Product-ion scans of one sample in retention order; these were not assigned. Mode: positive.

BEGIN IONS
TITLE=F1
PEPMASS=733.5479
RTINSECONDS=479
135.1310 5
139.1127 6
149.0568 6
207.1066 6
223.1331 5
233.1188 6
256.9553 6
267.0638 6
290.3137 6
305.1662 5
308.1609 5
313.2714 6
337.1117 6
355.2372 6
357.2113 5
361.1684 6
401.2401 7
415.2848 6
432.2911 5
443.2074 5
447.2775 13
447.3741 5
462.3229 6
477.3435 7
533.3666 9
573.4189 6
664.5021 6
695.4694 6
697.9625 6
699.9235 9
729.5151 7
730.0083 7
730.5120 19
731.5186 20
732.0248 5
733.5473 100
END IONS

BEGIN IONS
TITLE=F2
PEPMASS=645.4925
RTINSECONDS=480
125.0952 1
137.0277 1
158.9657 1
181.1192 1
233.0719 1
269.1700 1
275.1670 1
278.1634 1
305.1714 1
317.1733 2
343.1627 1
347.2131 2
355.7525 1
361.2010 1
363.2146 2
371.2425 1
389.2721 1
401.2354 1
432.8547 1
443.3094 1
486.6745 1
496.4131 1
507.3495 1
510.5840 1
527.1388 1
531.3291 1
532.3517 2
555.2203 1
560.3958 1
575.4194 1
600.4350 1
602.6639 1
607.8691 1
611.4189 1
643.4761 4
645.4924 100
END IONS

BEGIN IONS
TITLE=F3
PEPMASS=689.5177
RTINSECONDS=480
163.1829 2
185.1205 2
226.9537 2
237.1178 2
267.1154 2
301.0758 2
313.2802 2
335.1757 2
349.1879 2
351.2111 3
361.2366 7
363.2326 2
388.2292 3
391.2716 3
417.2140 2
418.2804 2
428.3241 2
433.2094 2
434.2335 2
436.2455 3
493.4227 2
552.2817 2
601.6782 2
607.4377 2
615.4229 2
627.4835 2
649.4905 3
658.2770 2
661.7918 2
685.4928 4
686.4299 2
686.5081 5
687.1315 2
687.4833 12
687.5862 2
689.5170 100
END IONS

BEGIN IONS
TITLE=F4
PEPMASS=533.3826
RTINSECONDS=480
57.9306 3
107.9642 3
129.1644 3
141.0110 3
147.0798 3
150.9392 3
151.1127 3
158.9600 3
191.0710 4
199.1225 3
203.1754 3
219.0898 6
223.1300 4
235.1317 3
251.1286 5
265.1593 3
274.1429 4
275.1228 4
277.1436 5
279.1569 6
280.1801 3
293.1276 3
307.1860 3
336.1703 3
357.1792 3
383.8261 4
406.3091 3
467.3491 4
474.4604 3
485.3499 3
490.3356 3
516.3741 3
530.4128 4
530.8751 4
531.3823 7
533.3812 100
END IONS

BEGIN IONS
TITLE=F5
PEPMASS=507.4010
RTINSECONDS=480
105.0705 12
111.0773 13
132.9799 9
136.9812 10
152.1215 13
165.1319 11
167.1054 11
178.1290 9
184.0372 9
223.1315 100
223.2061 10
224.1264 22
225.1055 10
233.1053 10
236.1910 9
249.1478 24
251.0845 9
254.2516 9
259.3020 10
261.1465 10
267.1642 13
269.2386 10
283.1806 9
292.8383 10
313.2203 9
320.3126 11
365.2364 9
367.2762 15
434.3702 11
439.3785 9
441.3022 12
477.3365 9
503.3175 13
504.2458 9
505.3376 10
505.3925 16
END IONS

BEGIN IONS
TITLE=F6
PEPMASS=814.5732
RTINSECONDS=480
115.1120 3
143.0895 3
158.9620 2
184.0757 2
191.0298 2
226.1509 2
259.1324 2
291.1631 2
303.1877 2
307.1505 3
352.9219 2
363.2137 3
432.7389 2
472.8961 2
479.3762 2
534.3724 3
559.3820 3
583.9056 2
589.3981 2
628.4679 2
646.3068 2
653.4239 2
672.4851 2
679.5244 2
740.1478 2
775.8681 2
810.6565 3
811.0621 3
811.5507 5
811.5988 5
812.1298 2
812.4958 3
812.5823 3
814.5714 100
END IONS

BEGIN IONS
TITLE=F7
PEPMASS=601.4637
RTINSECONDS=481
77.9036 1
107.0825 1
109.1033 1
202.0452 1
220.1382 1
248.7481 1
249.1026 1
263.1508 1
277.1751 1
277.8177 1
282.2701 1
311.2201 1
317.1694 1
333.1667 1
337.7900 1
343.1906 1
345.2021 8
346.2058 1
347.1817 1
456.8283 1
474.3204 1
481.2661 1
494.8710 1
532.9559 1
533.3851 2
534.3823 2
545.3809 1
557.1273 1
567.3778 1
583.8510 1
586.7134 1
587.1855 1
599.3771 2
599.4349 4
599.4907 1
601.4623 100
END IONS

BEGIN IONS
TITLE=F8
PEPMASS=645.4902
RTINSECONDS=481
107.0855 2
122.0312 2
135.1183 2
136.0769 2
155.0734 2
184.8873 2
190.0658 2
209.0933 3
228.1492 3
289.1468 2
291.1634 2
305.1345 2
317.1680 5
321.3374 3
323.1862 2
347.2180 3
361.2086 2
365.1382 3
387.2100 2
387.3665 2
389.2260 3
391.2313 3
392.2071 2
393.2317 2
401.2214 3
417.2363 2
467.3004 2
579.4214 3
590.3990 2
625.0929 2
635.0156 3
641.4636 3
642.4606 5
642.9222 2
643.4639 10
645.4894 100
END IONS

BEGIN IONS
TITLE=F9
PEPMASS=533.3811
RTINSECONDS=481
97.0615 4
107.0834 2
131.1012 3
189.0856 2
190.1261 2
204.2104 2
214.0123 2
219.1130 2
223.1400 4
225.1167 3
226.9464 3
235.1188 3
249.1024 2
251.1198 4
254.1114 2
261.1907 3
275.1132 2
275.1405 2
281.0020 2
281.2987 2
283.2732 3
315.2391 3
324.0307 2
333.2262 2
365.7523 3
397.1729 2
458.4235 2
462.1222 3
468.2423 2
485.3492 2
486.4230 2
495.8250 2
516.3544 2
530.3695 3
531.3643 9
533.3812 100
END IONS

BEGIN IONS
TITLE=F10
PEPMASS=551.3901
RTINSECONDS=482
66.0293 3
105.0662 4
166.0219 3
169.0477 3
197.1235 3
219.1333 3
221.2283 4
239.1270 7
240.1260 3
246.9699 3
252.0520 4
263.1676 4
269.1692 3
284.2346 4
295.1764 3
297.1475 3
299.1286 4
313.3003 3
315.2038 3
355.2228 3
375.2058 4
415.1576 3
422.3109 3
475.3820 4
516.8426 4
548.3886 3
549.4060 7
551.3895 100
END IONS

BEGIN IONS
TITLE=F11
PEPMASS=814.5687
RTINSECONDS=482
207.0190 3
226.9460 4
236.1413 2
277.1370 2
281.9394 2
322.1685 2
335.1945 2
349.2145 3
355.2378 3
365.1296 3
401.2253 2
435.3168 2
533.3810 2
534.3918 2
633.4435 2
672.0190 2
710.4943 2
726.0718 2
755.5347 2
781.4868 2
784.0460 2
785.5556 3
786.8547 2
810.6284 2
811.5084 3
811.5655 4
811.6534 2
812.5283 4
812.6219 2
812.8018 2
812.8657 2
814.5682 100
END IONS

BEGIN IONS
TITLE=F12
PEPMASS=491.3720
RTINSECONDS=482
130.1581 59
159.1309 76
180.9795 48
182.0485 65
207.1048 47
208.1076 57
209.1071 41
214.9646 31
233.1137 40
234.1167 76
235.1301 93
235.1676 45
236.1478 57
237.1385 50
249.1434 41
283.1193 60
307.1886 41
315.2074 66
318.7938 38
336.8040 41
384.1756 40
390.2995 40
399.7092 49
459.8850 42
473.3589 43
474.3637 49
485.4543 30
488.8293 43
489.3496 100
END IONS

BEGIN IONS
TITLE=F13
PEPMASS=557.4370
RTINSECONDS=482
47.9109 1
125.0968 1
158.9601 1
237.1074 1
255.1484 1
256.1881 1
271.1616 1
273.1569 2
301.1364 2
301.1741 1
303.1653 1
307.1112 1
317.1682 2
325.3558 1
345.2416 1
349.8978 1
360.7791 1
372.4407 1
438.0227 1
439.3888 1
446.2260 1
477.8207 1
489.3620 1
493.3274 1
497.2439 1
508.5883 1
522.7760 1
531.1614 1
536.3849 1
542.5229 1
545.7048 1
546.1462 1
554.5336 1
555.3421 1
555.4207 3
557.4368 100
END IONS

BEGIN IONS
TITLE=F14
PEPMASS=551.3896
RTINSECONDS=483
105.0682 4
129.9832 4
143.0816 4
151.1486 5
153.0885 5
165.1234 5
171.1074 5
184.8923 5
205.0804 5
211.1041 6
213.0617 5
239.1236 17
254.2440 4
257.2555 5
283.2659 5
295.1467 11
304.3402 5
313.1981 8
313.2711 9
322.9321 5
327.1840 5
331.9490 6
335.1594 6
377.2184 4
464.0725 4
469.3780 4
480.5761 4
501.0690 4
505.4272 4
532.6014 4
535.3952 4
548.3676 5
549.4126 15
551.3859 100
END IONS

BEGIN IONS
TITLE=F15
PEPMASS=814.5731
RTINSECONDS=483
182.1152 2
185.1439 2
186.1436 2
226.9500 3
265.1288 2
265.9453 2
307.1461 2
321.7718 2
337.1094 2
337.2778 2
362.2574 2
388.4662 2
445.2536 3
503.3688 4
518.3389 2
533.3760 3
534.3739 2
551.3837 2
588.4619 2
601.4410 2
669.5096 2
703.4731 2
703.5347 3
713.9316 2
748.5367 3
749.5490 3
791.5175 2
810.5761 2
810.9530 2
811.5642 3
812.1879 2
812.5067 2
812.5777 6
812.6648 2
814.5692 100
END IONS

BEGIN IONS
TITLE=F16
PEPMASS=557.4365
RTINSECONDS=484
137.0223 2
148.0452 2
206.0897 2
209.1210 2
217.0977 2
261.1387 2
277.1646 2
301.1425 3
302.1383 2
303.1578 2
305.1716 2
313.1884 2
314.2225 2
344.1599 2
361.8601 1
364.2964 1
401.3121 2
402.2966 2
419.3525 1
449.2681 2
476.0792 2
479.3345 2
480.3755 2
492.4003 2
509.4227 2
514.1281 2
519.3353 2
532.3352 2
537.4077 2
545.4540 2
548.5653 2
553.8674 2
554.4090 2
555.2034 2
555.4095 6
557.4363 100
END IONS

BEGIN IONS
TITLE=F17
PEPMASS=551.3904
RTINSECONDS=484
145.0195 5
153.0861 5
155.0755 6
161.0982 6
225.1034 6
226.9489 5
231.2135 7
239.1231 45
250.1420 5
251.1210 5
260.2301 5
277.2043 5
293.1703 6
294.2788 5
295.1529 17
295.2304 6
296.1707 6
299.3584 5
313.2629 6
349.1431 5
355.2708 6
391.3443 5
415.3101 6
444.3252 6
448.3456 5
483.3499 8
494.2730 5
507.7007 6
525.4163 6
532.4821 6
537.1219 5
548.4235 8
549.4019 13
551.3865 100
END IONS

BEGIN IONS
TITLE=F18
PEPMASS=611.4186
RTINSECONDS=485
64.9670 1
211.0954 2
231.1742 1
267.1553 1
283.2525 1
297.1503 1
310.1084 1
314.1097 1
359.1883 2
359.2166 2
437.2946 1
465.7661 1
543.1714 1
565.4741 1
568.2627 1
580.9081 1
581.3923 1
582.4236 1
589.2338 1
608.4627 3
608.7539 7
609.0762 7
609.3463 2
609.4191 7
609.6469 1
609.7424 1
609.7964 2
609.9038 1
611.4227 100
END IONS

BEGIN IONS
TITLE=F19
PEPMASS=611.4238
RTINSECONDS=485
135.0839 1
135.1255 1
195.1106 1
217.0752 1
259.1802 1
267.2778 1
333.1692 1
345.1656 1
345.4243 1
361.2492 1
537.0415 1
542.9283 1
571.7880 1
607.9211 1
608.4525 2
608.7517 4
608.9261 1
609.0925 6
609.4266 4
609.5322 1
609.7468 2
611.4257 100
END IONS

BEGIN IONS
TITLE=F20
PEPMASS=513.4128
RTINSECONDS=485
109.0994 3
123.1059 3
150.0682 2
178.1316 4
184.8932 2
191.0352 2
196.1257 2
221.1194 3
232.0893 2
235.1310 2
236.2917 2
244.9932 2
249.1126 3
257.0780 3
259.1258 2
261.1528 2
277.1692 3
288.8163 2
306.2838 3
309.1441 3
356.2663 2
377.3398 3
413.6689 4
431.3375 2
436.7480 3
441.1473 3
443.3077 7
453.4018 2
472.3271 2
481.4069 3
510.3815 4
511.1590 2
511.2758 2
511.3917 12
511.4384 8
513.4123 100
END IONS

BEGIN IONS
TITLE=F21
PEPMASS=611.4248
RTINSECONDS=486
608.7517 1
609.0861 2
609.4191 1
611.4249 100
END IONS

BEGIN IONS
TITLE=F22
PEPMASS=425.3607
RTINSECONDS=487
67.9613 4
95.0856 8
105.0740 4
109.1016 4
110.8552 4
119.0831 6
123.1168 4
132.9247 4
135.9867 4
141.0652 4
147.1255 3
157.1037 4
159.0785 3
159.1187 11
160.0910 4
169.9551 4
172.9650 4
175.1139 6
183.1195 4
199.1494 7
207.8011 4
210.1554 4
215.1545 4
215.1777 4
223.1404 4
229.1870 4
230.0759 4
252.1787 4
271.2289 3
289.2150 4
327.3004 4
353.3296 4
368.8283 4
393.3428 11
411.3603 5
425.3596 100
END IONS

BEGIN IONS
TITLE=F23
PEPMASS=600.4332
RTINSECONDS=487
115.1136 28
157.1158 13
173.1538 55
174.1636 24
185.1349 35
231.1951 21
255.1526 16
261.1397 30
281.9933 13
317.1702 100
318.1786 18
319.1462 14
333.2123 13
343.2155 16
345.2040 80
346.2015 31
347.1952 24
365.1320 16
369.2713 23
371.2465 15
375.2065 13
387.2654 17
419.2768 14
429.2759 22
430.2806 15
459.3486 13
485.3463 25
487.3295 13
504.3434 13
567.4119 13
580.7139 13
597.4310 29
597.4620 29
598.4499 28
598.7504 13
600.4393 51
END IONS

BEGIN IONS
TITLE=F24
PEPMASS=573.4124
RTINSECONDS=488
147.1135 5
315.1601 5
317.1724 100
318.1750 24
319.1850 4
571.4011 14
571.4474 9
573.4136 30
END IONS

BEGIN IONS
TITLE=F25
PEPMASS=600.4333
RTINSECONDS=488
173.1528 85
185.1332 39
226.9547 21
231.1973 26
289.2431 21
311.2558 21
314.1536 16
315.1578 23
317.1733 56
330.2419 24
343.1881 19
343.2225 16
344.2354 23
345.2066 100
346.2123 27
347.1949 21
347.2635 19
369.2654 22
371.2408 23
429.2816 24
445.3069 32
487.3181 21
545.3668 16
597.2842 16
597.3907 21
597.4434 19
598.4296 19
598.4740 19
600.4362 49
END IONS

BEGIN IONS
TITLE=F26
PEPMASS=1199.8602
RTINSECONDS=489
129.9929 2
149.0955 2
194.0815 2
215.0731 2
226.9571 4
238.2459 2
268.1531 2
285.9948 2
301.2103 2
309.1757 2
314.1818 2
333.2780 2
362.8991 2
364.9209 2
447.9226 2
454.3042 2
479.1018 2
511.3525 2
531.3244 2
543.3503 2
548.4656 2
566.8822 2
596.2809 2
642.4451 2
769.5830 2
775.4969 2
1102.6246 2
1139.7572 2
1142.3904 2
1155.8561 2
1183.5239 2
1196.7363 2
1196.7952 2
1196.9910 2
1197.8397 2
1199.8594 100
END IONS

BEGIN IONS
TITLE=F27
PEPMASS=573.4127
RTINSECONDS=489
317.1725 100
318.1764 31
573.4120 20
END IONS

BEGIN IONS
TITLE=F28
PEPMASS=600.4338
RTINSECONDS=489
115.1104 29
158.9643 13
173.1523 47
174.1514 22
214.1565 24
231.1947 21
243.1768 32
251.1792 17
261.1505 13
289.2394 18
317.1721 43
318.1795 17
319.1832 16
329.2187 13
343.2224 28
345.2067 100
346.2061 16
347.2871 22
361.2345 16
369.2617 15
370.2527 14
371.2529 14
387.2797 21
427.3088 35
429.2792 44
430.2910 14
445.3101 13
485.3333 18
487.3257 28
543.3951 21
597.4175 26
597.4509 19
598.0209 13
598.4053 13
598.4537 21
600.4327 45
END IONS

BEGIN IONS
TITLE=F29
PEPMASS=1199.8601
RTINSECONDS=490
159.9654 3
226.9519 5
245.9936 2
253.8841 2
261.1081 3
299.9143 2
317.1766 2
332.1719 3
346.1235 2
358.2851 3
360.9813 3
383.9081 2
430.9063 2
443.3105 2
448.9083 2
458.3144 2
469.1954 2
469.3439 3
506.3156 2
536.3925 3
541.3774 2
590.4784 3
614.4025 2
618.2926 2
651.5042 2
703.4490 2
933.1046 2
937.0510 3
949.7242 2
988.0986 2
1157.7787 2
1184.7565 3
1195.7762 2
1197.6454 2
1197.8619 4
1199.8597 100
END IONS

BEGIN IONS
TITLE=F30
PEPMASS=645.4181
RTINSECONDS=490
361.2097 8
362.1995 4
391.2484 6
511.3050 4
610.4244 5
610.9354 4
611.1537 5
611.4248 100
611.9277 61
612.4263 32
612.9305 13
613.4332 5
642.4544 6
643.4648 24
END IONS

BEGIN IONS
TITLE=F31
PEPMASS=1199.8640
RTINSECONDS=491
156.9466 3
221.9661 3
226.0404 3
226.9571 3
227.1209 3
265.9605 3
267.1057 3
305.1680 3
308.1907 4
329.1707 3
341.1876 4
357.1304 3
369.0925 3
389.2408 3
404.9075 4
469.3302 4
471.2651 3
486.8282 4
503.2106 3
503.8889 3
519.2884 4
564.2626 3
573.3112 3
580.3555 3
585.4781 3
626.4182 3
646.4839 3
649.4643 3
651.3874 3
653.3021 3
674.8905 3
1009.7432 3
1128.9684 3
1139.7177 4
1197.8369 7
1199.8588 100
END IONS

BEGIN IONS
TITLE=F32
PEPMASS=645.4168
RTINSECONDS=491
129.9907 5
275.1537 4
289.1884 4
300.1760 4
307.1837 6
317.1660 6
361.2000 9
387.2179 6
389.2336 9
391.2475 6
442.3012 5
443.3170 6
462.3589 4
475.3836 4
575.4142 5
595.5968 5
609.4048 5
611.4246 100
611.6368 4
611.9263 71
612.4266 34
612.9407 17
642.4621 8
643.4660 41
END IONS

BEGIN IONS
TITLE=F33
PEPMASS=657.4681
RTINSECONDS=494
70.9910 17
107.0877 14
123.0481 15
133.0966 16
147.0771 17
211.0981 23
214.1696 14
233.0834 21
261.1781 14
305.1708 21
316.7028 14
317.1712 18
317.2038 15
318.1577 14
333.2229 14
341.2124 14
345.2057 25
347.2185 19
349.1851 15
375.1998 17
399.2188 44
401.2270 81
402.2398 54
403.1958 20
403.2523 15
405.2634 22
417.2295 24
417.3162 15
448.4480 14
463.3032 15
511.8913 14
599.4775 14
619.9139 15
654.5537 16
655.4524 61
657.4726 100
END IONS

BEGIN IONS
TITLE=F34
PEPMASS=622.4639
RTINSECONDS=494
90.9791 5
99.0444 7
111.0423 11
129.9881 6
140.0843 5
156.0758 5
166.0887 6
170.1779 5
171.0651 7
172.0664 6
217.0984 6
261.1641 6
267.1571 7
276.1660 6
282.9623 5
297.1683 5
310.0884 5
313.2743 5
335.1903 12
336.1842 6
343.1804 8
349.2185 6
368.1677 6
388.3381 6
544.8707 6
545.4510 6
552.3647 6
553.4167 6
554.3882 6
555.2614 7
567.3737 6
573.3716 6
579.8464 5
619.4507 22
620.4599 18
622.4671 100
END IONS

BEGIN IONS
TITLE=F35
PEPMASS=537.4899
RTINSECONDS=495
69.0795 3
91.0634 3
108.9316 4
109.1247 4
119.1092 3
133.1292 3
143.1096 3
147.1102 3
208.9141 3
230.2249 3
239.8372 4
265.1342 3
267.1976 3
273.1861 3
276.2086 3
279.2126 4
282.3301 3
285.2379 3
291.3088 3
309.0967 3
336.1814 3
370.2755 3
371.2851 3
393.3802 3
415.1257 3
440.3559 3
468.4328 3
469.4405 4
471.4215 3
472.4269 3
504.6016 3
534.4857 3
534.5344 3
534.5712 3
535.4888 34
537.4909 100
END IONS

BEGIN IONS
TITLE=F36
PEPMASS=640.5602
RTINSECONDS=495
187.1524 4
199.1863 4
207.2617 5
225.1626 6
226.9911 6
241.1540 5
249.1906 6
283.3033 7
327.2822 4
331.2408 4
347.2908 4
357.2684 8
358.2757 4
361.2594 6
372.2504 5
385.3069 5
387.2738 6
469.4405 5
537.4874 11
538.9712 4
544.8041 5
553.4751 5
573.5172 13
573.6107 5
574.5212 5
575.4677 12
575.5110 4
575.5551 8
611.5301 7
637.5131 7
637.5718 15
638.5552 14
638.6333 7
638.9039 5
639.0558 5
640.5562 100
END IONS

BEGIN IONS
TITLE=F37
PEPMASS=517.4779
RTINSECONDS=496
223.1696 4
233.1561 100
234.1596 20
235.1666 11
261.1864 5
261.2093 5
515.4537 4
517.4709 38
END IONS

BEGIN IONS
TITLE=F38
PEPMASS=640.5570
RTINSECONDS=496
125.1170 1
165.1122 2
177.0470 1
191.0634 2
209.1139 2
259.1359 2
279.2610 2
317.2296 2
319.2362 1
359.2710 2
383.2833 3
385.2927 2
387.2738 2
389.2978 2
397.4375 2
401.3443 1
408.3506 2
453.9554 2
459.4207 2
486.9129 1
537.4963 2
542.8055 2
553.4675 2
575.5208 3
582.5185 2
614.1888 1
619.6122 2
637.5649 4
637.6168 2
640.5587 100
END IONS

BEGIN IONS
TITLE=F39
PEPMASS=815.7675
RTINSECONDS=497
173.1916 49
233.1510 71
251.1692 60
257.9751 56
277.2275 50
322.2506 50
347.2740 57
387.2695 50
403.3011 61
430.3685 50
449.3491 56
503.3739 50
525.4467 49
561.4478 53
603.5112 69
628.6145 53
688.0804 54
713.7408 64
722.2615 48
733.9004 53
734.6225 48
748.5676 49
758.6400 49
778.6480 62
779.1609 57
782.1981 58
786.6595 61
812.6854 62
813.6336 69
813.7115 100
813.7557 63
END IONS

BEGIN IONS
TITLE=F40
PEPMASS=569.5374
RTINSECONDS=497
109.0458 8
133.1200 6
140.1090 7
144.1059 6
151.0999 7
158.9902 12
165.1173 8
195.1256 7
209.1873 7
218.1253 7
226.9929 8
227.1724 6
227.9944 6
231.1401 6
275.1685 6
285.1541 7
287.2096 6
299.3433 6
309.2176 7
313.2495 12
315.2102 12
317.2266 84
318.2302 7
327.2751 6
329.2856 8
351.2527 7
429.3995 7
528.3957 6
531.4996 6
541.4488 6
566.3325 7
566.5101 8
567.5150 19
567.5232 7
567.9963 7
569.5350 100
END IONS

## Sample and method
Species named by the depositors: Homo sapiens
Mass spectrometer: maXis
Preparation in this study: Swabs of laptop surface extracted and analysed by LC-MS/MS on a Bruker maXis instrument.
Study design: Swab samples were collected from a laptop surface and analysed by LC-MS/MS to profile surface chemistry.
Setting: laptop surface
Material: laptop surface swab
Title: laptop v3
Tags: Laptop
Repository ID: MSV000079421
